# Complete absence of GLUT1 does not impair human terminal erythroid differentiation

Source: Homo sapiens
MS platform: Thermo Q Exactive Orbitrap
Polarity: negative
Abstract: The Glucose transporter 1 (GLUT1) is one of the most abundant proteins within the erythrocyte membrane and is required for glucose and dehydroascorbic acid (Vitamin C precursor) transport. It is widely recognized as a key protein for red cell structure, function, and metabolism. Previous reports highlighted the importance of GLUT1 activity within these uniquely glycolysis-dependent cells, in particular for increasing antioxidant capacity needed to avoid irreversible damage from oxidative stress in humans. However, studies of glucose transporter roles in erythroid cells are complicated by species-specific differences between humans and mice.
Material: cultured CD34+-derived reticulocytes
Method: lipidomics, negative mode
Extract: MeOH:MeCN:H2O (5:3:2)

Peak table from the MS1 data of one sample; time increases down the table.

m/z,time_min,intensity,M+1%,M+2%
775.370,1.83,1.9e4,-,-
225.124,1.83,1.9e4,-,-
198.157,1.83,1.8e4,-,-
374.210,1.83,1.6e4,-,-
218.999,1.83,1.2e4,-,-
224.129,1.83,1.1e4,-,-
142.086,1.83,1.1e4,-,-
365.073,1.83,5.3e4,-,-
279.196,1.83,2.7e4,-,-
289.181,1.83,2.2e4,-,-
285.197,1.83,1.6e4,-,-
161.071,1.83,1.4e4,-,-
467.349,1.83,1.2e4,-,-
199.901,1.83,1.2e4,-,-
894.156,1.83,1.1e4,-,-
347.151,1.84,1.3e5,-,-
483.275,1.84,9.9e4,33,-
243.196,1.84,9.0e4,-,-
489.249,1.84,8.4e4,28,-
241.240,1.84,6.5e4,-,-
525.665,1.84,5.4e4,51,-
323.153,1.84,4.4e4,-,-
251.165,1.84,3.5e4,-,-
391.191,1.84,3.5e4,-,-
617.777,1.84,3.3e4,-,-
366.099,1.84,2.5e4,-,-
442.108,1.84,2.1e4,-,-
237.974,1.84,1.9e4,-,-
1028.157,1.84,1.8e4,-,-
457.232,1.84,1.6e4,-,-
177.102,1.84,1.5e4,-,-
516.272,1.84,1.5e4,-,-
214.144,1.84,1.5e4,-,-
197.081,1.84,1.4e4,-,-
235.961,1.84,1.4e4,-,-
208.097,1.84,1.4e4,-,-
323.186,1.84,1.3e4,-,-
197.154,1.85,1.0e5,-,-
437.254,1.85,8.8e4,-,-
285.207,1.85,2.6e4,-,-
299.026,1.85,1.9e4,-,-
257.140,1.85,1.6e4,-,-
299.223,1.85,1.2e4,-,-
1345.724,1.86,2.5e4,-,-
1346.056,1.86,2.0e4,-,-
159.938,1.86,2.0e4,-,-
567.260,1.86,1.8e4,-,-
135.055,1.86,1.7e4,-,-
151.039,1.86,1.5e4,-,-
392.965,1.86,1.1e4,-,-
162.939,1.86,1.1e4,-,-
350.210,1.86,1.4e5,-,-
315.197,1.86,4.3e4,-,-
367.180,1.86,3.7e4,-,-
378.301,1.86,3.3e4,-,-
355.249,1.86,1.8e4,-,-
430.871,1.86,1.6e4,-,-
164.071,1.86,1.5e4,-,-
428.873,1.86,1.5e4,-,-
270.146,1.86,1.4e4,-,-
147.055,1.86,1.4e4,-,-
134.035,1.86,9.3e3,-,-
301.123,1.87,1.5e5,26,-
379.156,1.87,7.8e4,-,-
496.136,1.87,4.9e4,-,-
183.011,1.87,4.9e4,-,-
179.747,1.87,4.4e4,-,-
497.291,1.87,3.5e4,-,-
922.567,1.87,1.6e4,-,-
293.140,1.87,1.5e4,-,-
201.149,1.87,1.0e4,-,-
257.155,1.88,8.1e4,-,-
382.131,1.88,6.9e4,-,-
236.140,1.88,2.1e4,-,-
495.215,1.88,2.0e4,-,-
239.165,1.88,1.9e4,-,-
513.665,1.88,1.9e4,-,-
238.913,1.88,1.8e4,-,-
200.129,1.88,1.1e4,-,-
160.892,1.88,1.1e4,-,-
140.082,1.88,9.9e3,-,-
321.174,1.89,1.3e5,22,-
585.286,1.89,4.4e4,-,-
217.087,1.89,2.4e4,-,-
303.197,1.89,2.3e4,-,-
139.075,1.89,1.2e4,-,-
131.060,1.89,1.1e4,-,-
152.082,1.89,1.1e4,-,-
379.249,1.89,4.7e4,-,-
261.186,1.89,4.5e4,-,-
256.098,1.89,2.9e4,-,-
409.260,1.89,2.6e4,-,-
386.164,1.89,1.9e4,-,-
499.309,1.89,1.8e4,-,-
567.333,1.90,4.6e4,-,-
501.134,1.90,2.7e4,-,-
203.999,1.90,1.4e4,-,-
158.089,1.90,1.0e4,-,-
467.301,1.91,9.1e4,32,-
235.170,1.91,3.1e4,-,-
